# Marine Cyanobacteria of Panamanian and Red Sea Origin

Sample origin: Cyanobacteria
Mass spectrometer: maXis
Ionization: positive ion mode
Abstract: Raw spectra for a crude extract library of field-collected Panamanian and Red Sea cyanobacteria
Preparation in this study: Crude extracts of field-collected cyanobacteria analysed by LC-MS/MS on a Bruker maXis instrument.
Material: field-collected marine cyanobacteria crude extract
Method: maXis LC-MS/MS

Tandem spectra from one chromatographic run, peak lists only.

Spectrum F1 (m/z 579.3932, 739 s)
<peaks>
- 579.3901/999
- 577.5251/242
- 577.4382/284
- 576.5485/218
- 576.4404/120
- 537.4109/104
- 481.4421/183
- 479.4185/127
- 323.2728/142
- 323.1435/144
- 223.0947/137
- 215.1754/106
- 146.1171/387
- 122.0976/139
</peaks>

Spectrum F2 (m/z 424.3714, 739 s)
<peaks>
- 424.3667/535
- 422.3519/584
- 422.2111/89
- 421.3482/999
- 392.3441/70
- 383.3316/88
- 232.1982/66
- 165.1637/98
- 149.1409/67
- 147.1177/66
- 147.0799/83
- 123.1156/108
- 121.0968/69
- 97.1036/67
</peaks>

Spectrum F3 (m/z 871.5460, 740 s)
<peaks>
- 871.5392/999
- 841.5155/93
- 840.5139/273
- 839.5096/436
- 634.3485/71
- 593.2755/115
- 568.2979/388
- 567.2961/890
- 566.2915/340
- 522.2992/120
- 495.2700/136
- 494.2681/312
- 493.2585/176
- 479.2442/96
</peaks>

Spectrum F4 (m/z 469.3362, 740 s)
<peaks>
- 469.3334/999
- 467.4272/175
- 467.3313/312
- 466.4111/102
- 448.3296/78
- 431.3284/265
- 429.3148/257
- 427.3001/77
- 423.3678/85
- 422.3439/69
- 372.3360/94
- 309.1701/70
- 159.0841/88
- 95.0874/67
</peaks>

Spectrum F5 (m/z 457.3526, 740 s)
<peaks>
- 457.3481/999
- 455.4257/256
- 455.3813/111
- 455.3241/971
- 435.3348/88
- 420.3268/95
- 419.3287/311
- 418.3169/192
- 417.3158/285
- 411.3697/160
- 411.3323/108
- 410.3541/106
- 405.3546/82
- 243.2161/78
</peaks>

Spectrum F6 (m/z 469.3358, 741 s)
<peaks>
- 469.3331/999
- 467.4273/240
- 467.3349/302
- 466.4211/153
- 431.3294/335
- 429.3175/226
- 427.3022/83
- 423.3655/108
- 371.3343/196
- 161.1351/80
- 147.1179/95
- 121.1016/94
- 119.0834/91
- 109.0990/95
</peaks>

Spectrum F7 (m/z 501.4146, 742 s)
<peaks>
- 501.4145/999
- 499.3961/362
- 498.4737/113
- 498.3833/153
- 481.4358/109
- 459.3601/168
- 459.3529/159
- 458.3514/208
- 457.3452/231
- 404.3796/113
- 299.2774/128
- 187.1517/164
- 173.1326/124
- 109.1016/111
</peaks>

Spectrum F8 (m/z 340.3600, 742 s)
<peaks>
- 340.3585/999
- 338.3415/175
</peaks>

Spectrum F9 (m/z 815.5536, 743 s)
<peaks>
- 815.5471/999
- 813.4990/62
- 596.3303/49
- 595.3287/77
- 594.3178/38
- 567.2976/34
- 433.3532/58
- 421.3469/64
- 420.3403/36
- 419.3333/92
- 411.3666/41
- 409.3457/70
- 407.3327/55
- 395.3303/33
</peaks>

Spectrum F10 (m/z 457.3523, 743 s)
<peaks>
- 457.3529/999
- 455.4251/208
- 455.3325/757
- 454.3228/118
- 420.3334/130
- 419.3342/304
- 417.3149/433
- 409.3438/103
- 203.0869/103
- 187.1518/103
- 184.0954/98
- 149.1340/98
- 134.0960/109
- 121.1017/150
</peaks>

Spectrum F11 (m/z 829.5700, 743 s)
<peaks>
- 829.5616/999
- 827.5416/222
- 827.4818/83
- 811.5584/105
- 550.2556/88
- 507.2762/92
- 447.3700/79
- 435.3636/96
- 433.3525/98
- 431.3381/129
- 423.3631/82
- 421.3504/117
- 419.3309/124
- 409.3495/84
</peaks>

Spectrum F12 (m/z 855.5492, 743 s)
<peaks>
- 855.5424/982
- 838.5376/320
- 837.5292/387
- 568.2969/462
- 567.2961/999
- 566.2877/484
- 469.3291/519
- 447.3651/219
- 435.3571/269
- 433.3430/306
- 421.3444/282
- 419.3324/165
- 409.3472/209
- 407.3344/245
</peaks>

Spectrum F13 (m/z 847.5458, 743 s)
<peaks>
- 847.5384/999
- 845.7161/109
- 845.5677/109
- 829.5204/103
- 760.4554/199
- 759.4505/465
- 642.3386/172
- 641.3331/203
- 446.2338/123
- 435.3598/153
- 433.3477/160
- 432.2289/142
- 420.3448/128
- 411.3657/107
</peaks>

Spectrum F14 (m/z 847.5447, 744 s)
<peaks>
- 847.5373/999
- 830.5290/98
- 829.5283/79
- 760.4465/169
- 759.4459/309
- 718.4427/146
- 642.3344/82
- 641.3323/271
- 507.2772/210
- 446.2416/74
- 433.3490/70
- 432.2296/167
- 431.3325/97
- 419.3439/79
</peaks>

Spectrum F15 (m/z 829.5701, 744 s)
<peaks>
- 829.5626/999
- 827.5271/88
- 812.5533/54
- 811.5513/65
- 581.3159/83
- 551.2674/60
- 445.3491/58
- 435.3642/45
- 433.3495/56
- 431.3398/68
- 422.3569/46
- 421.3478/121
- 419.3389/80
- 410.3573/48
</peaks>

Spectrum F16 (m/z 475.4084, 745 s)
<peaks>
- 475.4050/999
- 473.3772/197
- 472.3580/70
- 458.3531/104
- 457.3557/120
- 437.3353/74
- 435.3555/80
- 434.3494/141
- 433.3487/251
- 432.3349/138
- 432.2636/77
- 431.3332/246
- 191.1763/98
- 163.1467/82
</peaks>

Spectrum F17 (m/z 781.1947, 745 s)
<peaks>
- 781.1906/999
- 779.6734/73
- 779.5275/81
- 778.5345/275
- 778.2234/88
- 777.5250/79
- 447.1191/84
- 412.3652/70
- 400.3636/97
- 399.3692/76
- 397.3491/68
- 357.0734/62
- 356.0740/137
- 297.0855/62
</peaks>

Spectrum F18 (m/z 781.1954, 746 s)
<peaks>
- 781.1858/999
- 779.5340/139
- 778.5354/205
- 777.5297/178
- 397.3493/122
- 385.3466/165
- 373.0942/160
- 371.1031/210
- 357.0691/175
- 356.0725/140
- 287.0117/142
- 285.0110/132
- 281.0513/116
- 268.0056/107
</peaks>

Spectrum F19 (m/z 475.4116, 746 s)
<peaks>
- 475.4078/999
- 473.3795/485
- 459.3600/150
- 458.3618/82
- 457.3496/104
- 436.3477/93
- 434.3502/86
- 433.3458/567
- 432.3359/260
- 431.3315/317
- 163.0580/77
- 161.1268/107
- 144.0934/103
- 109.0988/103
</peaks>

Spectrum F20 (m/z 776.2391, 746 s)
<peaks>
- 774.5375/190
- 446.1248/239
- 445.1191/375
- 373.0984/220
- 372.1006/220
- 371.1018/999
- 360.0268/202
- 355.0703/566
- 341.0226/206
- 299.0631/311
- 285.0096/414
- 281.0511/238
- 266.9971/328
- 223.0641/223
</peaks>

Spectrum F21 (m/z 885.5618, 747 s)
<peaks>
- 885.5559/999
- 883.5544/207
- 854.5274/162
- 853.5217/214
- 581.3114/246
- 580.3041/210
- 493.2523/175
- 491.4327/157
- 479.4254/234
- 469.3369/224
- 455.3326/167
- 443.3380/193
- 433.3389/157
- 419.3408/216
</peaks>

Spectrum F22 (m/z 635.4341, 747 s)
<peaks>
- 635.4288/999
- 633.6091/104
- 633.4746/254
- 633.3428/84
- 632.6125/86
- 632.5019/103
- 632.4168/89
- 618.5697/82
- 618.5149/78
- 593.4648/104
- 550.2717/101
- 447.2558/78
- 173.1377/78
- 146.1176/255
</peaks>

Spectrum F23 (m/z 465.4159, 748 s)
<peaks>
- 465.4098/999
- 463.3950/757
- 463.2952/359
- 451.3508/167
- 446.4234/172
- 445.3553/175
- 427.3015/192
- 422.3498/274
- 421.3987/209
- 421.3430/635
- 225.0536/170
- 157.1005/158
- 153.0470/150
- 151.1443/216
</peaks>

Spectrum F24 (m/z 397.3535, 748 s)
<peaks>
- 397.3486/999
- 395.3343/454
- 394.3993/43
- 394.3568/32
- 391.1633/23
- 163.1431/29
- 149.1313/32
- 135.1212/40
- 123.1152/67
- 115.0552/24
- 109.1019/54
- 107.0881/46
- 95.0834/54
- 93.0670/25
</peaks>

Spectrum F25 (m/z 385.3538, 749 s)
<peaks>
- 385.3507/999
- 383.3347/221
- 383.2759/34
- 371.2296/18
- 338.3532/19
- 287.1238/26
- 189.1293/17
- 175.1190/39
- 147.0827/20
- 115.0577/21
- 109.1035/27
- 97.1012/24
</peaks>

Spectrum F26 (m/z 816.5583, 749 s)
<peaks>
- 814.5632/537
- 813.5691/348
- 435.3634/306
- 433.3498/737
- 431.3328/323
- 423.3618/267
- 421.3482/999
- 419.3372/384
- 411.3616/562
- 409.3486/678
- 407.3337/386
- 397.3497/338
- 385.3490/277
- 323.1128/374
</peaks>

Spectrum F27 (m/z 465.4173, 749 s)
<peaks>
- 465.4122/999
- 463.3977/818
- 462.3862/213
- 445.3416/182
- 427.2991/287
- 422.3500/153
- 421.3459/301
- 419.3275/186
- 391.3561/148
- 378.1903/172
- 147.1089/136
- 137.1331/141
- 107.0862/141
- 95.0854/251
</peaks>

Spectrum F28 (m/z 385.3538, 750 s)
<peaks>
- 385.3507/999
- 383.3356/222
- 383.2621/35
- 155.1817/20
- 139.1501/18
- 111.1190/49
- 109.1037/28
- 101.0379/23
- 97.1005/23
</peaks>

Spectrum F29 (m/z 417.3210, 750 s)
<peaks>
- 417.3164/999
- 415.3662/115
- 371.3262/128
- 261.2569/125
- 217.1042/113
- 191.0870/174
- 177.1676/286
- 153.0553/539
- 149.0407/148
- 149.0168/157
- 147.1171/128
- 131.0823/118
- 123.1169/131
- 107.0856/112
</peaks>

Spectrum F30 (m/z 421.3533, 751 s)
<peaks>
- 421.3498/999
- 419.3346/675
- 205.1924/54
- 163.0578/50
- 153.0581/50
- 149.1312/49
- 145.1020/41
- 137.1346/90
- 135.1123/75
- 123.1157/34
- 121.1019/42
- 119.0883/46
- 109.1005/34
- 105.0682/38
</peaks>

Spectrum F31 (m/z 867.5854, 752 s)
<peaks>
- 867.5771/999
- 863.5935/65
- 597.3366/79
- 596.3297/280
- 595.3289/488
- 594.3188/211
- 593.2723/63
- 578.3210/54
- 551.2997/79
- 494.2659/93
- 469.3323/75
- 459.3681/64
- 447.3649/62
- 445.3495/71
</peaks>

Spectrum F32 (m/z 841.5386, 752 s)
<peaks>
- 841.5322/999
- 596.3253/216
- 595.3282/839
- 594.3170/318
- 577.3188/127
- 457.3432/76
- 455.3298/99
- 445.3526/140
- 433.3485/208
- 431.3315/113
- 421.3446/132
- 409.3486/108
- 407.3331/92
- 385.3479/80
</peaks>

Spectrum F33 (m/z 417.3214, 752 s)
<peaks>
- 417.3153/999
- 415.3868/284
- 415.3173/336
- 414.3758/265
- 414.3335/237
- 369.3640/302
- 189.0728/234
- 165.0779/351
- 163.1503/247
- 163.0584/253
- 161.1301/253
- 161.0393/296
- 153.0494/278
- 133.0997/256
</peaks>

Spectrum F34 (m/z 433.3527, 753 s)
<peaks>
- 433.3511/999
- 431.3332/485
- 430.3210/43
- 384.3731/44
- 231.1213/40
- 207.2139/37
- 189.0704/37
- 171.1186/53
- 163.1538/48
- 163.0569/151
- 161.1313/36
- 137.1361/62
- 123.1218/39
- 109.1030/67
</peaks>

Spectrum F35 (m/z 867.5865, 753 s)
<peaks>
- 867.5809/999
- 863.5998/43
- 597.3373/65
- 596.3298/250
- 595.3290/524
- 594.3198/286
- 577.3177/62
- 551.3027/47
- 507.2691/39
- 457.3462/35
- 447.3638/43
- 435.3666/43
- 433.3508/55
- 421.3437/35
</peaks>

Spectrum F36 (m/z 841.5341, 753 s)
<peaks>
- 841.5276/999
- 597.3348/51
- 596.3310/268
- 595.3298/633
- 594.3194/242
- 577.3167/133
- 552.3022/49
- 551.3010/86
- 457.3489/53
- 447.3688/61
- 435.3643/47
- 423.3693/42
- 421.3550/91
- 411.3642/43
</peaks>

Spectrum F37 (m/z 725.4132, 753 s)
<peaks>
- 725.4069/999
- 723.5652/98
- 723.5198/103
- 723.4926/88
- 723.3962/116
- 722.5451/63
- 722.4378/53
- 537.2885/118
- 536.2756/257
- 535.2703/891
- 534.2591/116
- 507.2705/68
- 462.2445/61
- 146.1176/64
</peaks>

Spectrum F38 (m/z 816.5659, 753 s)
<peaks>
- 816.5609/999
- 814.5531/412
- 813.5616/222
- 759.4991/407
- 756.5333/221
- 611.3256/379
- 433.3502/247
- 423.3668/248
- 421.3487/422
- 419.3332/283
- 409.3486/244
- 379.1793/217
- 323.1122/693
- 305.1048/458
</peaks>

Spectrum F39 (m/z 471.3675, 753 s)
<peaks>
- 471.3615/468
- 469.4545/163
- 469.3452/999
- 468.4286/117
- 468.3386/146
- 454.4468/102
- 433.3514/206
- 432.3350/200
- 431.3301/464
- 429.3135/275
- 213.0750/121
- 205.1909/98
- 157.0990/106
- 107.0879/108
</peaks>

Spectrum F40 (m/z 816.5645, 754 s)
<peaks>
- 816.5580/999
- 814.5472/279
- 813.5488/196
- 759.5022/211
- 611.3240/189
- 435.3546/195
- 423.3679/257
- 421.3489/230
- 419.3345/171
- 409.3489/216
- 323.1131/432
- 305.1016/217
- 277.1059/195
- 259.0980/170
</peaks>

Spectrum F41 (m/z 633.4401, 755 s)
<peaks>
- 633.4344/999
- 631.5873/79
- 631.4581/256
- 631.4435/224
- 630.5916/238
- 630.5311/141
- 587.4059/91
- 574.4285/92
- 523.3291/92
- 522.3060/123
- 521.2987/122
- 409.1806/79
- 224.1417/81
- 146.1188/216
</peaks>

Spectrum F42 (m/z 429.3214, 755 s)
<peaks>
- 429.3166/999
- 427.4078/141
- 427.3771/178
- 427.3007/252
- 426.3859/374
- 412.3168/135
- 301.2900/190
- 203.1342/124
- 189.0750/152
- 185.1259/137
- 165.0924/193
- 163.1537/116
- 161.0427/270
- 123.1147/205
</peaks>

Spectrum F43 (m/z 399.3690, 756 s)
<peaks>
- 399.3658/999
- 397.3484/652
- 396.3447/57
- 153.1629/74
- 139.1460/52
- 138.1422/48
- 137.1279/70
- 125.1309/85
- 123.1199/46
- 111.1164/124
- 109.1008/83
- 105.0352/55
- 97.1023/132
- 95.0828/47
</peaks>

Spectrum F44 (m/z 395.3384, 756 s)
<peaks>
- 395.3342/999
- 393.3044/160
- 393.2134/266
- 377.3031/63
- 377.1799/75
- 345.3548/67
- 225.1369/87
- 141.1645/72
- 135.1193/87
- 125.1352/133
- 123.1160/67
- 93.0177/97
</peaks>

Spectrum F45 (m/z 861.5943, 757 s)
<peaks>
- 861.5875/999
- 595.3286/539
- 594.3166/309
- 584.2885/171
- 583.2891/438
- 582.2808/412
- 577.3165/93
- 551.2980/117
- 481.3676/94
- 461.3709/113
- 447.3620/114
- 445.3459/100
- 433.3508/149
- 409.3408/91
</peaks>

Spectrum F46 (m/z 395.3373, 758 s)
<peaks>
- 393.4069/312
- 393.2051/749
- 392.3817/237
- 305.3225/250
- 179.0888/393
- 139.1473/325
- 136.1264/262
- 135.1178/443
- 123.1135/287
- 110.1007/368
- 109.1006/999
- 107.0844/400
- 95.0833/537
</peaks>

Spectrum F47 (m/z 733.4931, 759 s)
<peaks>
- 731.5164/745
- 730.5178/999
- 674.4685/491
- 673.4612/721
- 621.3610/526
- 617.3984/385
- 561.3389/578
- 297.0943/427
- 279.0851/683
- 251.0897/545
- 235.0956/380
- 233.0796/333
- 207.1030/523
- 189.0895/338
</peaks>

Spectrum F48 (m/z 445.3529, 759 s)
<peaks>
- 445.3498/999
- 443.3332/669
- 442.4159/82
- 442.3290/150
- 407.3355/122
- 400.3712/82
- 191.0867/169
- 189.0711/125
- 175.0564/150
- 163.0567/80
- 161.1347/85
- 135.1155/84
- 121.1004/124
- 95.0858/114
</peaks>

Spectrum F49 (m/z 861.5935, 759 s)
<peaks>
- 861.5826/999
- 595.3256/427
- 594.3214/162
- 585.2969/192
- 584.2859/413
- 583.2863/727
- 582.2839/512
- 577.3155/173
- 567.2617/162
- 459.3729/159
- 447.3683/156
- 433.3451/161
- 431.3298/178
- 411.3602/159
</peaks>

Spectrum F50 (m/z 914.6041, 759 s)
<peaks>
- 914.5943/999
- 911.6712/185
- 854.5771/183
- 638.2667/143
- 637.2645/343
- 621.2715/146
- 550.2587/172
- 532.4100/146
- 531.4050/308
- 418.1802/222
- 400.1823/219
- 387.3480/136
- 385.3499/553
- 104.9982/124
</peaks>

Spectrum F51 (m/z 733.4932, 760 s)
<peaks>
- 733.4865/999
- 731.5186/158
- 730.5260/109
- 674.4673/163
- 673.4619/413
- 621.3629/122
- 618.4004/107
- 297.0972/159
- 280.0891/119
- 279.0854/368
- 261.0789/138
- 251.0887/108
- 233.0808/147
- 207.1027/143
</peaks>

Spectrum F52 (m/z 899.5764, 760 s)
<peaks>
- 899.5671/999
- 868.5421/213
- 867.5386/256
- 625.2640/218
- 597.3366/108
- 596.3270/170
- 595.3260/483
- 594.3174/160
- 565.2448/184
- 550.3303/100
- 538.2545/95
- 537.2521/89
- 522.2950/95
- 507.2738/225
</peaks>

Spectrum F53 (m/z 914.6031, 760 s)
<peaks>
- 914.5969/999
- 856.5933/182
- 854.5820/264
- 638.2610/134
- 637.2693/210
- 550.2652/137
- 532.4132/317
- 531.4108/630
- 418.1881/177
- 386.3559/220
- 385.3485/954
- 383.2789/126
- 360.1810/144
- 105.0022/163
</peaks>

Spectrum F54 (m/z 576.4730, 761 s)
<peaks>
- 574.5140/119
- 574.4687/129
- 574.3954/135
- 573.5082/159
- 573.4358/131
- 573.3956/140
- 535.3954/118
- 533.4132/180
- 532.4085/336
- 531.4077/999
- 291.2045/159
- 147.1169/98
- 146.1184/360
- 104.9995/198
</peaks>

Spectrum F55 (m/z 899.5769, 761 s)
<peaks>
- 899.5687/999
- 869.5466/109
- 868.5436/295
- 867.5409/577
- 662.3859/82
- 625.2654/118
- 597.3333/115
- 596.3298/292
- 595.3268/641
- 594.3187/323
- 550.3284/145
- 522.2977/138
- 508.2798/91
- 507.2758/222
</peaks>

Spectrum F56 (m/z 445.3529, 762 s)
<peaks>
- 445.3492/999
- 443.3332/289
- 442.3171/90
- 407.3350/83
- 399.3677/59
- 395.3654/51
- 309.1805/50
- 255.2070/49
- 201.1614/57
- 189.0751/49
- 151.1487/49
- 144.0957/49
- 133.0990/61
- 123.1174/51
</peaks>

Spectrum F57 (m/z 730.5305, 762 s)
<peaks>
- 728.5078/433
- 674.4651/256
- 673.4641/357
- 561.3390/241
- 539.3453/309
- 449.2134/312
- 297.1005/461
- 279.0865/999
- 261.0760/380
- 251.0948/359
- 233.0825/677
- 217.0834/322
- 189.0924/245
- 146.1168/518
</peaks>

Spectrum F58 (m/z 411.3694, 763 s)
<peaks>
- 411.3648/999
- 409.3505/792
- 408.3407/61
- 362.1589/45
- 317.3145/37
- 149.1322/52
- 137.1296/37
- 136.1191/36
- 135.1185/66
- 123.1164/64
- 121.0998/90
- 109.1018/126
- 97.1014/40
- 95.0864/36
</peaks>

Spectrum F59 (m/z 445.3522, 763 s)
<peaks>
- 445.3490/999
- 443.4083/54
- 443.3324/430
- 407.3315/160
- 399.3651/67
- 230.2056/57
- 191.0971/78
- 175.1446/62
- 175.0583/59
- 163.1473/51
- 163.0553/70
- 149.1318/132
- 135.1148/63
- 119.0843/70
</peaks>

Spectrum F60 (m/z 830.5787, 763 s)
<peaks>
- 830.5707/999
- 828.5573/508
- 812.5544/88
- 811.5399/117
- 770.5579/84
- 768.5414/124
- 447.3582/113
- 445.3497/114
- 433.3456/152
- 431.3283/91
- 423.3656/98
- 374.1576/144
- 334.1620/161
- 284.1677/88
</peaks>

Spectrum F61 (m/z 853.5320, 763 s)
<peaks>
- 853.5284/639
- 851.5671/291
- 569.3007/91
- 568.2969/350
- 567.2969/999
- 566.2916/85
- 471.3704/85
- 447.3641/127
- 445.3481/197
- 443.3329/97
- 434.3564/92
- 433.3517/146
- 411.3637/85
- 146.1169/167
</peaks>

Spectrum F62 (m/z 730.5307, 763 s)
<peaks>
- 730.5267/952
- 728.5150/501
- 673.4648/433
- 618.4037/191
- 561.3359/331
- 297.0941/298
- 280.0889/206
- 279.0842/999
- 262.0708/155
- 261.0746/309
- 251.0904/170
- 233.0792/376
- 205.0857/250
- 189.0901/161
</peaks>

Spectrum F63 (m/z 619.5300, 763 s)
<peaks>
- 619.5287/999
- 617.5685/110
- 617.5087/183
- 617.4652/289
- 617.4246/218
- 616.5558/125
- 616.4666/107
- 531.3898/97
- 179.0838/74
- 175.1244/91
- 159.0816/67
- 146.1167/336
- 128.1096/111
- 122.0976/74
</peaks>

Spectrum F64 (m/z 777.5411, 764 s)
<peaks>
- 777.5307/999
- 775.6068/86
- 775.5329/167
- 774.6796/97
- 774.5707/83
- 773.6281/75
- 595.3160/81
- 496.2871/78
- 495.2751/90
- 479.3295/82
- 397.3462/120
- 199.1347/89
- 171.1182/81
- 146.1163/72
</peaks>

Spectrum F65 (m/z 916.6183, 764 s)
<peaks>
- 916.6102/999
- 914.5926/447
- 913.6217/115
- 856.5821/243
- 854.5738/102
- 639.2838/231
- 638.2712/186
- 622.2744/108
- 621.2678/356
- 579.2581/134
- 378.1901/162
- 360.1823/130
- 342.1763/124
- 321.1309/107
</peaks>

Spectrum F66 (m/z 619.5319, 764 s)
<peaks>
- 619.5264/999
- 617.4590/242
- 616.5753/125
- 616.5157/87
- 616.4717/107
- 616.4372/78
- 601.5620/115
- 419.3605/79
- 327.1208/76
- 317.2791/77
- 281.1698/84
- 146.1175/206
- 128.1060/91
- 122.0937/94
</peaks>

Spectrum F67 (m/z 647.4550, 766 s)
<peaks>
- 647.4481/999
- 645.4859/78
- 644.6111/42
- 537.3327/50
- 536.3230/80
- 535.3232/290
- 475.3017/47
- 423.1984/115
- 304.1527/59
- 229.0742/79
- 211.0598/100
- 190.1212/44
- 149.0600/44
- 146.1178/71
</peaks>

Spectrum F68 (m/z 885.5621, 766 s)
<peaks>
- 885.5562/999
- 883.5741/450
- 866.5641/167
- 865.5571/164
- 609.2692/69
- 608.2599/226
- 607.2534/410
- 606.2457/112
- 596.3273/263
- 595.3272/351
- 594.3200/142
- 548.2418/178
- 547.2309/113
- 459.3637/67
</peaks>

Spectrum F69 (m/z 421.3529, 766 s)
<peaks>
- 421.3478/999
- 419.3311/409
- 374.3844/35
- 261.7355/39
- 177.1654/39
- 151.1508/37
- 137.1301/34
- 136.1234/37
- 135.1178/43
- 131.0820/37
- 123.1191/60
- 121.1012/87
- 95.0865/41
- 91.0527/34
</peaks>

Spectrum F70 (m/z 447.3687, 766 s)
<peaks>
- 447.3632/988
- 445.3473/999
- 444.3315/84
- 407.3283/187
- 405.3152/56
- 203.1735/70
- 181.0731/53
- 161.1304/88
- 131.0911/90
- 126.0468/53
- 123.1189/88
- 109.1014/74
- 107.0868/70
- 105.0698/126
</peaks>

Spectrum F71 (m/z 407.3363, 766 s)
<peaks>
- 407.3331/999
- 405.3790/59
- 405.3166/122
- 405.2291/75
- 405.1671/61
- 359.3583/44
- 357.3555/42
- 249.2524/41
- 149.1258/75
- 135.1196/61
- 121.1026/48
- 109.0992/46
- 107.0900/47
- 95.0872/57
</peaks>

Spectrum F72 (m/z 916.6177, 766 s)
<peaks>
- 916.6089/999
- 914.5912/323
- 856.5964/142
- 640.2849/140
- 639.2825/295
- 638.2727/162
- 637.2648/160
- 622.2746/174
- 621.2695/485
- 579.2720/178
- 471.3739/138
- 378.1901/158
- 360.1778/136
- 303.1230/140
</peaks>

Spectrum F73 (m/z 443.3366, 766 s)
<peaks>
- 441.4053/319
- 441.3199/999
- 441.1972/156
- 440.3978/277
- 422.2488/211
- 400.3639/246
- 399.3636/198
- 396.3287/232
- 394.4187/211
- 385.3164/198
- 353.3299/211
- 231.1134/170
- 191.0947/166
- 143.0872/180
</peaks>

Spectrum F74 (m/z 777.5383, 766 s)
<peaks>
- 777.5313/999
- 775.6818/95
- 775.5308/118
- 774.5844/158
- 773.6714/95
- 773.5643/135
- 773.5037/82
- 613.3712/101
- 549.2914/90
- 495.2706/83
- 349.2000/85
- 249.1273/82
- 165.0870/102
- 146.1180/83
</peaks>

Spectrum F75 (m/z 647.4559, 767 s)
<peaks>
- 647.4495/999
- 645.6041/18
- 645.4865/26
- 644.6052/23
- 591.3882/19
- 537.3322/25
- 536.3248/69
- 535.3239/196
- 479.2584/20
- 423.1980/54
- 213.0770/30
- 211.0628/19
- 209.0754/16
- 146.1172/18
</peaks>

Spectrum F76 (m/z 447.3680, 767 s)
<peaks>
- 447.3662/999
- 445.4824/93
- 445.3508/997
- 444.3352/109
- 407.3322/137
- 397.3858/69
- 349.8286/67
- 189.1593/76
- 177.0699/148
- 175.0552/80
- 163.0587/119
- 137.1336/107
- 133.1027/86
- 109.1040/94
</peaks>

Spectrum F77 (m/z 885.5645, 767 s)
<peaks>
- 885.5533/999
- 883.5721/493
- 867.5554/121
- 866.5640/215
- 865.5645/285
- 608.2593/244
- 607.2503/798
- 606.2496/129
- 596.3336/155
- 595.3267/441
- 594.3212/208
- 548.2388/116
- 547.2323/193
- 447.3697/110
</peaks>

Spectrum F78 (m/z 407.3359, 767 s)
<peaks>
- 407.3326/999
- 405.2180/67
- 405.1702/64
- 387.3924/77
- 357.3510/84
- 303.3114/74
- 303.1116/68
- 259.2353/72
- 195.1231/57
- 191.1861/74
- 149.1337/69
- 137.1328/65
- 109.0989/78
- 105.0414/71
</peaks>

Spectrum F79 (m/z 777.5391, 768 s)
<peaks>
- 777.5335/999
- 775.6432/74
- 775.5338/350
- 774.6929/66
- 774.5728/95
- 774.5286/65
- 773.6030/57
- 730.3334/54
- 663.4178/65
- 567.3000/64
- 351.2100/82
- 304.1478/57
- 215.1404/54
- 146.1160/73
</peaks>

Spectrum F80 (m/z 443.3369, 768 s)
<peaks>
- 443.3345/999
- 441.4117/136
- 441.3208/529
- 440.4155/163
- 426.3562/126
- 399.3689/138
- 325.2891/118
- 289.2812/151
- 191.0624/128
- 175.0574/138
- 165.0769/293
- 149.1308/195
- 149.0469/155
- 143.0851/122
</peaks>

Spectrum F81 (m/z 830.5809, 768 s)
<peaks>
- 830.5719/999
- 828.5577/322
- 773.5240/53
- 771.5621/102
- 770.5498/122
- 768.5334/72
- 658.4234/108
- 598.4030/62
- 352.1754/78
- 334.1641/156
- 316.1544/88
- 295.1143/138
- 288.1598/79
- 277.1101/53
</peaks>

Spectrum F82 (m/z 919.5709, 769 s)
<peaks>
- 919.5632/999
- 917.5895/468
- 916.6064/441
- 915.5787/131
- 639.2830/330
- 622.2753/196
- 621.2689/406
- 604.2658/126
- 589.2416/126
- 579.2589/159
- 578.2830/154
- 563.2609/266
- 506.2613/204
- 477.2667/144
</peaks>

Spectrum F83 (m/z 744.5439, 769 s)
<peaks>
- 744.5356/999
- 742.5198/762
- 687.4813/301
- 635.3735/272
- 632.4155/237
- 630.3981/186
- 576.3569/148
- 575.3556/173
- 269.1033/260
- 252.0946/151
- 251.0913/702
- 233.0833/141
- 205.0881/250
- 146.1183/184
</peaks>

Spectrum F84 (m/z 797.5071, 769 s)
<peaks>
- 797.5005/999
- 795.5654/138
- 795.4977/89
- 765.5930/64
- 595.3195/114
- 594.3165/350
- 593.3141/869
- 575.3029/64
- 525.2882/81
- 412.3695/80
- 411.3735/74
- 409.3594/65
- 399.3630/96
- 397.3496/64
</peaks>

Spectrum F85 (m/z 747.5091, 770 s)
<peaks>
- 747.5020/999
- 745.5375/78
- 744.5353/106
- 688.4885/39
- 687.4803/102
- 635.3781/56
- 576.3558/41
- 575.3555/91
- 463.2253/68
- 269.1031/70
- 252.0953/35
- 251.0921/429
- 223.0967/35
- 205.0857/137
</peaks>

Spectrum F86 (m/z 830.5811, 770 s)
<peaks>
- 830.5728/999
- 828.5598/159
- 772.5634/53
- 771.5578/118
- 770.5517/126
- 658.4260/81
- 598.4113/57
- 423.3672/62
- 419.3393/52
- 334.1651/161
- 316.1526/82
- 306.1712/61
- 288.1613/91
- 260.1668/48
</peaks>

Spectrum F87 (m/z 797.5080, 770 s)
<peaks>
- 797.4988/999
- 794.6143/66
- 793.5557/70
- 595.3572/72
- 595.3176/55
- 594.3137/326
- 593.3113/748
- 549.2874/111
- 413.3934/85
- 411.3663/80
- 399.3631/61
- 211.1338/55
- 146.1156/82
- 122.0972/71
</peaks>

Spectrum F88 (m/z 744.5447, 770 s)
<peaks>
- 744.5372/597
- 742.5225/552
- 688.4831/159
- 687.4776/270
- 635.3733/167
- 632.4147/102
- 630.3952/155
- 575.3540/326
- 269.1033/215
- 252.0966/203
- 251.0917/999
- 233.0811/200
- 223.0972/222
- 205.0859/405
</peaks>

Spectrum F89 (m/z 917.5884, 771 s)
<peaks>
- 917.5819/999
- 915.6153/194
- 640.2763/147
- 639.2812/336
- 638.2729/119
- 623.2792/132
- 622.2742/464
- 621.2726/434
- 589.2402/115
- 579.2600/152
- 578.2885/118
- 563.2626/228
- 518.2314/99
- 477.2616/229
</peaks>

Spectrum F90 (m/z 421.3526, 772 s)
<peaks>
- 421.3480/999
- 419.3318/384
- 418.3940/72
- 245.2227/83
- 201.1635/76
- 192.1943/61
- 163.1530/83
- 149.1359/84
- 149.0394/54
- 133.1050/54
- 123.1140/48
- 110.1052/57
- 107.0865/102
- 97.0973/77
</peaks>

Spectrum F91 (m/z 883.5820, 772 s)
<peaks>
- 883.5725/999
- 881.5796/146
- 880.6061/79
- 866.5703/82
- 865.5576/142
- 609.2729/64
- 608.2545/101
- 607.2551/143
- 596.3321/260
- 595.3287/487
- 594.3227/202
- 577.3113/82
- 463.3895/77
- 447.3636/83
</peaks>
